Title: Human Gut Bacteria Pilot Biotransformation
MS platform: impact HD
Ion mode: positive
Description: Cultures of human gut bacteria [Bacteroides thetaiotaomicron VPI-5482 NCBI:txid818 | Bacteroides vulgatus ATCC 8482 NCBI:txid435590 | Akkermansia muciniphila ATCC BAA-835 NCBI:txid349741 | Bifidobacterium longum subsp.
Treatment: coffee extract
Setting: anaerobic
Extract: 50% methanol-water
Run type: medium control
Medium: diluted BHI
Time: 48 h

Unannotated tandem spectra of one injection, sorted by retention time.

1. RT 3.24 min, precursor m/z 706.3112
706.3097 = 999
229.1295 = 578
598.2724 = 285
440.2436 = 181
562.7500 = 169
217.0558 = 136
563.2529 = 118
230.0923 = 114
430.1331 = 107
189.0560 = 106
230.1324 = 105
212.0746 = 105
598.7696 = 105
684.2999 = 101
697.3063 = 96
599.2693 = 95
70.0102 = 76
244.1052 = 74

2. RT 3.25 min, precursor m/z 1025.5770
827.4368 = 999
828.4390 = 453
1025.5786 = 358
583.3227 = 355
781.4676 = 338
782.4683 = 178
829.4440 = 115
584.3251 = 109
455.2584 = 105
653.4041 = 90
342.1678 = 82
783.4722 = 49
682.3931 = 48
245.0919 = 47
373.1603 = 46
355.1496 = 40
555.3257 = 38
486.2652 = 38

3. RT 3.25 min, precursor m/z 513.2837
245.0907 = 999
171.1165 = 282
455.2581 = 271
342.1670 = 241
246.0931 = 137
199.1161 = 133
472.2864 = 116
120.0384 = 107
456.2614 = 101
427.2639 = 97
227.0778 = 89
217.1070 = 88
70.0100 = 87
358.2000 = 82
209.0667 = 63
473.2867 = 57
486.2663 = 55
195.0840 = 54

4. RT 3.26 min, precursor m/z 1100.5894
594.3238 = 999
1100.5892 = 720
838.4517 = 369
365.2057 = 346
595.3270 = 300
337.2084 = 183
871.4778 = 178
839.4567 = 147
230.0885 = 143
609.3393 = 127
872.4830 = 88
440.2411 = 84
366.2099 = 81
596.3304 = 67
360.1777 = 66
610.3406 = 61
263.1178 = 52
245.1041 = 51

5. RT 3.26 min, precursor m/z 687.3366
229.1297 = 999
428.2067 = 261
440.2435 = 185
217.0552 = 175
212.0762 = 162
331.1470 = 141
534.2127 = 125
230.1318 = 105
288.1035 = 97
70.0103 = 96
120.0378 = 92
685.3700 = 89
673.3478 = 88
251.1304 = 83
682.3522 = 71
309.1278 = 70
439.2839 = 62
395.2173 = 60

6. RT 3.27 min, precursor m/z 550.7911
230.0887 = 999
337.2100 = 355
365.2062 = 253
136.0367 = 222
235.1196 = 167
183.1180 = 160
155.0461 = 150
213.0598 = 143
231.0911 = 137
217.1063 = 137
245.1060 = 123
252.1121 = 98
263.1187 = 89
70.0096 = 88
399.1951 = 81
338.2126 = 64
366.2091 = 53
133.0212 = 41

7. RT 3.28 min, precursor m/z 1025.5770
827.4367 = 999
828.4376 = 444
1025.5779 = 440
583.3237 = 388
781.4650 = 379
782.4661 = 202
455.2578 = 153
584.3240 = 124
829.4442 = 112
342.1686 = 109
653.3994 = 83
245.0908 = 71
373.1606 = 71
682.3952 = 68
355.1503 = 53
486.2594 = 44
456.2618 = 43
783.4686 = 43

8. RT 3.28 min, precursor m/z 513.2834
245.0914 = 999
171.1154 = 349
455.2582 = 334
342.1667 = 255
472.2843 = 187
120.0379 = 152
70.0102 = 150
217.1068 = 142
227.0788 = 141
199.1165 = 124
246.0934 = 114
72.0254 = 110
427.2600 = 110
343.1702 = 102
116.0276 = 98
86.0465 = 97
195.0833 = 89
456.2627 = 82

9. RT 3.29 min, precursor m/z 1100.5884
594.3242 = 999
1100.5878 = 757
838.4517 = 316
365.2045 = 307
595.3261 = 235
839.4561 = 211
871.4772 = 157
337.2060 = 141
609.3396 = 126
230.0890 = 107
872.4809 = 89
596.3304 = 84
360.1798 = 83
840.4566 = 68
366.2095 = 65
440.2418 = 64
604.3108 = 50
610.3408 = 48

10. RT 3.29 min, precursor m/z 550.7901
230.0887 = 999
337.2091 = 367
365.2059 = 278
235.1192 = 227
136.0354 = 219
183.1174 = 207
245.1059 = 164
70.0105 = 134
213.0586 = 127
155.0449 = 115
229.1324 = 110
217.1073 = 110
252.1137 = 108
338.2131 = 105
263.1175 = 91
231.0903 = 74
360.1801 = 73
233.1019 = 68

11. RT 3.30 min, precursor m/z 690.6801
428.2059 = 999
229.1298 = 853
331.1455 = 387
120.0384 = 261
429.2073 = 224
251.1273 = 218
439.2858 = 210
485.2370 = 202
673.3439 = 186
70.0107 = 172
269.0846 = 162
226.0925 = 156
212.1148 = 141
380.1626 = 129
682.3526 = 124
682.8580 = 122
397.1568 = 121
217.0558 = 121

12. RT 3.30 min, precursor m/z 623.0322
623.0322 = 999
540.0035 = 808
477.9834 = 327
558.0142 = 304
475.9887 = 157
393.9599 = 152
455.9810 = 145
541.0045 = 97
415.9627 = 95
331.9402 = 85
351.9474 = 85
413.9667 = 84
457.9762 = 43
353.9434 = 43
559.0181 = 39

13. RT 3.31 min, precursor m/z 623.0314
623.0323 = 999
540.0025 = 884
477.9828 = 336
558.0139 = 321
393.9587 = 174
475.9866 = 170
455.9801 = 160
415.9622 = 136
413.9669 = 125
331.9387 = 113
541.0056 = 78
351.9460 = 67
559.0166 = 52
457.9784 = 51
311.9275 = 48
478.9815 = 47
373.9494 = 40

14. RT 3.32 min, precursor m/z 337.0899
110.0269 = 999
215.9586 = 611
197.9451 = 595
101.9035 = 438
129.0622 = 397
244.1434 = 374
179.9314 = 335
84.0301 = 279
70.0095 = 256
147.0753 = 203
292.9687 = 198
119.9183 = 173
130.0457 = 173
120.0374 = 137
123.0023 = 108
249.1145 = 107
274.9571 = 99
155.0536 = 98

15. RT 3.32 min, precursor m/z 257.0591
98.9282 = 999
123.0021 = 759
107.0037 = 514
95.0015 = 472
116.9429 = 425
101.9038 = 403
135.0042 = 302
163.0053 = 302
134.9566 = 191
136.9850 = 186
119.9177 = 182
132.9201 = 171
197.9456 = 154
150.9326 = 125
155.9405 = 123
199.0449 = 119
137.9325 = 118
194.9715 = 111

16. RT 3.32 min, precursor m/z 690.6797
428.2054 = 999
229.1309 = 519
331.1465 = 470
323.1566 = 263
120.0377 = 238
226.0941 = 230
230.0907 = 213
485.2355 = 192
429.2072 = 187
269.0851 = 178
682.3584 = 177
682.8583 = 151
198.0938 = 145
380.1576 = 144
397.1551 = 144
363.1656 = 130
673.3428 = 130
195.0877 = 124

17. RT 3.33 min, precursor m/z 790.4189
383.2174 = 999
790.4205 = 851
229.1306 = 687
286.1572 = 364
384.2213 = 324
261.1010 = 262
530.2892 = 157
136.0360 = 134
120.0384 = 128
408.1797 = 125
155.0472 = 113
531.2946 = 112
233.1057 = 103
245.1050 = 99
505.2411 = 98
217.1071 = 90
244.1046 = 75
70.0104 = 69

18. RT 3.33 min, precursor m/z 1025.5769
827.4352 = 999
1025.5760 = 624
828.4412 = 423
781.4655 = 407
583.3240 = 290
829.4403 = 162
213.0968 = 151
245.0875 = 142
782.4630 = 142
682.3896 = 133
455.2523 = 129
342.1646 = 97
355.1491 = 94
554.3340 = 94
296.1780 = 89
230.0875 = 86
653.4049 = 75
584.3298 = 65

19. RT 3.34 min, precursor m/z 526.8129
229.1298 = 999
70.0095 = 141
230.1336 = 122
86.0457 = 111
183.1172 = 80
441.7558 = 77
155.0454 = 75
442.2583 = 68
313.6739 = 54
398.7396 = 52
523.3297 = 51
325.1966 = 44
342.1879 = 41
339.2261 = 40
110.0267 = 40
171.0799 = 39
327.6812 = 38
376.2029 = 36

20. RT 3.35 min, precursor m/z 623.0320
623.0317 = 999
540.0018 = 845
477.9847 = 280
558.0145 = 256
475.9882 = 177
455.9807 = 151
393.9606 = 138
415.9632 = 99
413.9678 = 89
541.0085 = 85
331.9379 = 66
351.9460 = 64
289.9246 = 50
353.9413 = 45
457.9780 = 42

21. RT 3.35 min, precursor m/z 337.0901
110.0266 = 999
197.9448 = 751
215.9592 = 532
179.9322 = 336
129.0607 = 291
244.1406 = 288
70.0107 = 279
101.9037 = 274
147.0757 = 250
119.9188 = 241
120.0390 = 210
111.0294 = 141
292.9677 = 135
217.1032 = 130
84.0302 = 114
337.0875 = 104
98.9285 = 99
130.0467 = 97

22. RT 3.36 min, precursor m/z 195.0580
138.0272 = 999
195.0584 = 442
132.9183 = 400
110.0264 = 345
150.9305 = 200
123.0003 = 181
142.9174 = 104
90.8978 = 77
130.9236 = 67
168.9454 = 67
70.9029 = 66
101.9050 = 49
100.8949 = 47
108.9922 = 47
139.0330 = 44
148.9338 = 41
72.8836 = 39
83.0072 = 36

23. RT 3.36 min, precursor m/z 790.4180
383.2163 = 999
790.4238 = 570
229.1301 = 503
286.1548 = 255
384.2215 = 211
155.0436 = 156
408.1799 = 147
244.1053 = 141
233.1041 = 117
245.1051 = 117
261.1040 = 114
230.0876 = 113
530.3031 = 110
120.0406 = 98
183.1189 = 86
562.2828 = 83
226.0922 = 81
341.1710 = 80

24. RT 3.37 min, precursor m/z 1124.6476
926.5066 = 999
1124.6464 = 524
927.5102 = 488
781.4653 = 476
583.3225 = 399
782.4681 = 211
928.5118 = 139
584.3256 = 134
344.1675 = 120
455.2569 = 108
472.2332 = 91
342.1660 = 90
783.4764 = 65
653.4018 = 64
472.2849 = 45
454.2239 = 45
682.3932 = 40
654.4067 = 38

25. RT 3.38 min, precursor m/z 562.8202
344.1682 = 999
171.1163 = 724
227.0773 = 701
455.2580 = 601
199.0791 = 487
342.1667 = 377
199.1146 = 320
472.2852 = 274
292.1475 = 260
245.1030 = 250
555.3298 = 227
229.0933 = 213
326.1546 = 209
72.0267 = 181
120.0383 = 173
427.2633 = 158
456.2607 = 156
118.0427 = 148

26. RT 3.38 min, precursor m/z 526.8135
229.1294 = 999
70.0108 = 132
86.0457 = 122
230.1335 = 111
523.3293 = 82
129.0617 = 74
143.0809 = 69
183.1173 = 69
441.7581 = 64
442.2567 = 55
171.0780 = 53
155.0460 = 46
313.6786 = 45
376.2040 = 45
112.0429 = 44
342.1946 = 37
217.1084 = 31
525.2563 = 31

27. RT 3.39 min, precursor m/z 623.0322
623.0330 = 999
540.0026 = 815
558.0135 = 331
477.9837 = 295
475.9880 = 184
393.9590 = 157
455.9810 = 133
415.9633 = 126
413.9680 = 93
541.0058 = 86
331.9377 = 73
351.9459 = 65
353.9428 = 52
457.9787 = 43
289.9218 = 42
290.9076 = 38

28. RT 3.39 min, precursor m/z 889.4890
383.2177 = 999
627.3495 = 447
229.1299 = 244
384.2204 = 224
889.4911 = 210
628.3530 = 151
245.1058 = 108
286.1575 = 96
217.1070 = 92
263.1173 = 82
360.1784 = 75
399.1928 = 54
530.2939 = 49
507.2548 = 37
235.1198 = 34
230.1320 = 33
790.4184 = 33
155.0453 = 31

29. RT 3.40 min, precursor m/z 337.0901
110.0268 = 999
197.9456 = 598
215.9579 = 536
179.9314 = 410
101.9039 = 360
84.0302 = 262
337.0886 = 249
147.0753 = 236
70.0104 = 210
244.1408 = 179
130.0456 = 171
120.0395 = 130
129.0623 = 129
175.0706 = 95
98.9275 = 82
217.1071 = 81
292.9690 = 77
257.9545 = 67

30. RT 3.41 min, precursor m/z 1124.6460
926.5059 = 999
927.5089 = 498
781.4652 = 493
1124.6478 = 449
583.3216 = 411
782.4704 = 227
584.3257 = 133
928.5155 = 119
455.2585 = 118
344.1682 = 100
342.1675 = 93
472.2341 = 93
653.4025 = 82
682.3984 = 54
585.3259 = 52
783.4712 = 51
472.2839 = 48
654.4082 = 36

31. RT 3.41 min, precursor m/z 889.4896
383.2172 = 999
627.3509 = 357
384.2207 = 224
229.1292 = 216
889.4899 = 204
628.3527 = 124
286.1579 = 101
245.1052 = 94
263.1183 = 86
217.1063 = 80
360.1783 = 79
399.1919 = 59
530.2925 = 50
235.1203 = 42
385.2239 = 38
155.0458 = 37
790.4185 = 34
230.1320 = 32

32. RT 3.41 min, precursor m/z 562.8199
171.1168 = 999
344.1678 = 896
227.0772 = 866
455.2591 = 860
199.0787 = 610
342.1676 = 548
70.0103 = 399
245.1036 = 359
292.1488 = 358
472.2857 = 326
199.1154 = 318
456.2684 = 290
229.0933 = 279
120.0378 = 277
326.1565 = 272
555.3267 = 235
217.1066 = 214
118.0444 = 203

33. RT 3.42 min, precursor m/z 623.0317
623.0312 = 999
540.0027 = 873
477.9821 = 323
558.0128 = 297
475.9872 = 189
455.9797 = 167
393.9606 = 166
415.9644 = 103
413.9696 = 88
541.0070 = 79
331.9402 = 69
351.9448 = 66
457.9765 = 64
329.9438 = 40
373.9512 = 40
287.9283 = 38

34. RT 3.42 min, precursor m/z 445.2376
136.0367 = 999
229.1294 = 819
217.1064 = 668
383.2166 = 444
245.1049 = 408
235.1197 = 382
155.0449 = 371
399.1920 = 338
286.1564 = 316
70.0091 = 283
72.0259 = 193
263.1196 = 188
120.0388 = 171
137.0409 = 150
110.0279 = 138
236.1242 = 126
129.0604 = 122
441.2061 = 114

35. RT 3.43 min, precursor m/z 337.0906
110.0268 = 999
197.9449 = 546
215.9583 = 470
101.9030 = 371
179.9328 = 353
129.0616 = 233
244.1408 = 206
70.0102 = 201
130.0464 = 200
147.0754 = 193
84.0303 = 160
337.0907 = 157
120.0378 = 138
119.9177 = 130
217.1006 = 115
266.1367 = 102
292.9646 = 97
231.0980 = 97

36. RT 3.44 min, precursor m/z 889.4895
383.2177 = 999
627.3511 = 384
229.1293 = 290
384.2210 = 205
889.4898 = 171
628.3558 = 120
286.1564 = 117
217.1068 = 109
245.1044 = 105
263.1165 = 96
360.1785 = 75
399.1902 = 55
155.0443 = 48
530.2933 = 42
235.1188 = 41
790.4160 = 38
507.2545 = 36
385.2242 = 31

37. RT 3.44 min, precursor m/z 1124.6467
926.5066 = 999
1124.6465 = 522
927.5073 = 506
781.4679 = 420
583.3217 = 394
782.4685 = 226
928.5149 = 137
584.3319 = 99
472.2344 = 99
455.2568 = 88
783.4692 = 76
344.1663 = 76
342.1656 = 75
653.4035 = 62
585.3218 = 58
682.3929 = 56
454.2204 = 43
654.4012 = 43

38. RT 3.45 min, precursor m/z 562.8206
344.1689 = 999
171.1158 = 874
455.2564 = 675
227.0772 = 606
199.0790 = 569
199.1164 = 458
120.0380 = 359
326.1566 = 352
342.1669 = 317
486.2678 = 305
472.2856 = 286
70.0112 = 261
245.1027 = 260
555.3337 = 249
229.0906 = 246
456.2575 = 233
72.0275 = 216
314.1631 = 210

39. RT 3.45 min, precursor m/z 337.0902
110.0260 = 999
197.9448 = 613
215.9584 = 375
129.0618 = 322
101.9047 = 253
70.0102 = 246
244.1429 = 242
84.0295 = 218
179.9319 = 206
337.0901 = 193
292.9669 = 145
147.0775 = 143
120.0378 = 132
217.1069 = 128
313.1692 = 113
119.9171 = 104
266.1422 = 97
248.1277 = 91

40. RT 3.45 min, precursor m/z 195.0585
138.0277 = 999
195.0575 = 328
150.9327 = 294
132.9173 = 205
123.0006 = 195
110.0273 = 171
142.9153 = 91
83.0078 = 77
70.9043 = 53
155.9377 = 43
90.8987 = 41
98.9266 = 32
173.9512 = 32
80.9957 = 29
108.9930 = 29
72.8813 = 27
70.0106 = 26
139.0276 = 26

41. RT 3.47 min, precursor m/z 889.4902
383.2175 = 999
627.3510 = 291
229.1300 = 263
384.2218 = 190
889.4841 = 142
245.1042 = 129
628.3536 = 98
263.1174 = 90
360.1795 = 88
286.1555 = 79
217.1087 = 65
399.1944 = 51
530.2921 = 49
507.2542 = 45
230.1347 = 41
661.3348 = 34
790.4211 = 32
287.1609 = 31

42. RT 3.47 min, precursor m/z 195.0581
138.0267 = 999
195.0569 = 300
150.9319 = 197
132.9181 = 170
110.0271 = 153
122.9994 = 112
72.8831 = 58
139.0280 = 53
142.9154 = 52
83.0095 = 48
70.9033 = 40
108.9949 = 39
91.0054 = 29
135.0057 = 29
98.9257 = 28
70.8881 = 26
106.9343 = 26

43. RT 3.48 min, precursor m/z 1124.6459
926.5054 = 999
781.4660 = 602
1124.6537 = 487
927.5079 = 338
583.3214 = 223
782.4742 = 198
584.3221 = 180
344.1649 = 171
342.1628 = 170
928.5098 = 139
472.2300 = 118
653.4059 = 87
540.3185 = 74
473.2787 = 70
654.4016 = 70
455.2603 = 69
245.0939 = 57
829.4526 = 57

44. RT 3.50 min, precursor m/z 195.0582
138.0273 = 999
110.0275 = 252
195.0573 = 230
150.9315 = 202
132.9186 = 197
123.0011 = 182
90.8979 = 98
72.8828 = 93
83.0088 = 68
142.9118 = 50
168.9498 = 40
139.0241 = 38
155.9384 = 34
100.8932 = 32
173.9502 = 32
111.0297 = 30
184.0428 = 28
111.0092 = 26

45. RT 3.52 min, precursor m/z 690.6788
428.2052 = 999
331.1453 = 402
120.0376 = 345
323.1576 = 263
195.0842 = 219
229.1302 = 209
212.1091 = 204
429.2123 = 197
485.2386 = 172
682.3401 = 165
230.0896 = 150
395.2195 = 144
226.0927 = 140
269.0882 = 133
296.1407 = 131
461.2780 = 112
674.3512 = 112
380.6669 = 110

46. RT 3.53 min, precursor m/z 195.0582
138.0268 = 999
195.0578 = 215
132.9190 = 210
150.9327 = 198
110.0255 = 152
123.0009 = 128
108.9943 = 66
148.9347 = 62
168.9458 = 51
98.9282 = 50
72.8843 = 47
139.0305 = 46
83.0084 = 41
173.9507 = 39
155.9369 = 36
141.1043 = 35
90.8995 = 35
70.9028 = 32

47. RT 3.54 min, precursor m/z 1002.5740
383.2178 = 999
627.3497 = 429
1002.5734 = 301
384.2182 = 226
628.3542 = 173
229.1290 = 172
790.4212 = 169
620.3482 = 107
791.4227 = 102
376.2110 = 93
245.1034 = 88
408.1830 = 85
473.2721 = 80
286.1561 = 71
399.1938 = 66
217.1067 = 61
530.2872 = 57
592.3514 = 53

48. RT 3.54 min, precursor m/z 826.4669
344.1673 = 999
583.3237 = 461
725.4252 = 413
227.0758 = 260
230.0902 = 248
331.1477 = 182
345.1726 = 174
296.1821 = 155
395.2504 = 141
707.4121 = 136
584.3321 = 125
397.2328 = 118
726.4320 = 108
197.1026 = 103
626.3510 = 103
708.4139 = 88
229.0943 = 84
70.0112 = 82

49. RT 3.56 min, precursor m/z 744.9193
229.1302 = 999
437.1957 = 572
169.0996 = 429
338.1209 = 374
409.1976 = 293
550.2886 = 149
70.0105 = 144
230.1315 = 140
197.0982 = 138
438.1973 = 136
410.1978 = 111
686.3871 = 98
607.3088 = 95
624.8720 = 90
310.1994 = 86
625.3748 = 85
625.8804 = 85
241.0602 = 69

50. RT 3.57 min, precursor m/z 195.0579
138.0273 = 999
110.0269 = 527
132.9173 = 441
195.0585 = 327
150.9325 = 224
123.0021 = 170
90.8999 = 123
83.0097 = 106
139.0307 = 87
142.9151 = 60
72.8825 = 57
108.9937 = 56
130.9223 = 49
111.0107 = 43
140.9169 = 41
105.0260 = 40
111.9389 = 36
100.8978 = 36

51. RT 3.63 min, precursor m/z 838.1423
245.0896 = 999
583.3228 = 299
653.3635 = 175
246.0937 = 153
453.2396 = 150
827.4354 = 141
226.0928 = 104
584.3234 = 103
638.3483 = 99
342.1651 = 91
455.2624 = 88
828.4413 = 82
635.3507 = 77
654.3662 = 71
340.1485 = 68
355.1488 = 68
425.2446 = 51
454.2408 = 50

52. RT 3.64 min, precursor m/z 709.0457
200.1109 = 999
155.0829 = 237
245.0872 = 212
633.3318 = 194
228.1079 = 185
201.1121 = 176
633.0047 = 152
183.0805 = 127
141.0627 = 85
86.0487 = 82
638.3496 = 63
600.6495 = 51
183.1131 = 49
288.1443 = 46
537.2971 = 46
308.1842 = 44
582.3657 = 44
633.6658 = 43

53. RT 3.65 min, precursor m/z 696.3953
245.0898 = 999
428.2052 = 419
200.1099 = 405
583.3215 = 356
120.0381 = 236
246.0961 = 223
455.2586 = 188
584.3313 = 152
228.1043 = 148
342.1689 = 144
638.3431 = 132
323.1548 = 127
331.1456 = 115
427.2589 = 114
209.0628 = 111
295.1624 = 100
456.2596 = 99
388.1572 = 95

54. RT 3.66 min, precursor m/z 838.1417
245.0902 = 999
583.3232 = 310
246.0934 = 153
653.3627 = 119
584.3252 = 108
340.1471 = 99
828.4455 = 99
638.3458 = 96
342.1662 = 91
636.3477 = 80
654.3658 = 76
455.2550 = 67
453.2333 = 64
635.3538 = 61
472.2825 = 59
827.4394 = 59
834.4622 = 54
829.4434 = 52

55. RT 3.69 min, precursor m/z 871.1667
344.1670 = 999
583.3244 = 297
653.3614 = 251
345.1712 = 224
453.2333 = 212
227.0780 = 212
584.3212 = 207
654.3705 = 151
340.1464 = 141
638.3476 = 118
226.0939 = 116
455.2593 = 108
472.2346 = 95
635.3516 = 90
342.1638 = 80
454.2318 = 77
585.3264 = 74
229.0926 = 74

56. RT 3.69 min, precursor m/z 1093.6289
344.1682 = 999
926.5049 = 472
927.5087 = 282
583.3239 = 202
345.1722 = 171
227.0766 = 122
584.3286 = 101
472.2361 = 90
1032.6161 = 83
1025.5720 = 62
865.4873 = 58
928.5117 = 53
199.0797 = 47
454.2242 = 44
682.3906 = 42
472.2904 = 37
585.3294 = 36
555.3182 = 35

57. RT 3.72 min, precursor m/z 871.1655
344.1680 = 999
583.3221 = 633
653.3631 = 384
227.0780 = 361
345.1701 = 251
340.1465 = 198
229.0915 = 182
453.2372 = 178
635.3486 = 161
584.3254 = 160
654.3730 = 145
342.1681 = 143
455.2576 = 115
638.3484 = 102
537.2949 = 93
456.2567 = 87
326.1559 = 87
395.2534 = 86

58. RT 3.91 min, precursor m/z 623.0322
623.0309 = 999
540.0024 = 962
477.9826 = 356
558.0136 = 291
475.9898 = 203
393.9594 = 189
455.9798 = 159
415.9634 = 125
413.9660 = 117
541.0066 = 88
351.9455 = 83
457.9737 = 79
331.9361 = 59
289.9223 = 56
395.9534 = 51
478.9892 = 50
269.9165 = 44

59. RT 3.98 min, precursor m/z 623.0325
623.0320 = 999
540.0019 = 748
558.0140 = 291
477.9832 = 290
393.9597 = 178
475.9883 = 172
455.9789 = 143
413.9655 = 121
541.0063 = 109
415.9615 = 99
331.9390 = 82
351.9456 = 63
457.9731 = 47

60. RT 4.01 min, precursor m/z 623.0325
623.0320 = 999
540.0028 = 755
477.9813 = 291
558.0140 = 256
475.9875 = 165
455.9815 = 133
393.9594 = 122
413.9664 = 117
415.9639 = 107
351.9444 = 59
331.9364 = 58
541.0046 = 55
457.9762 = 54
353.9422 = 50
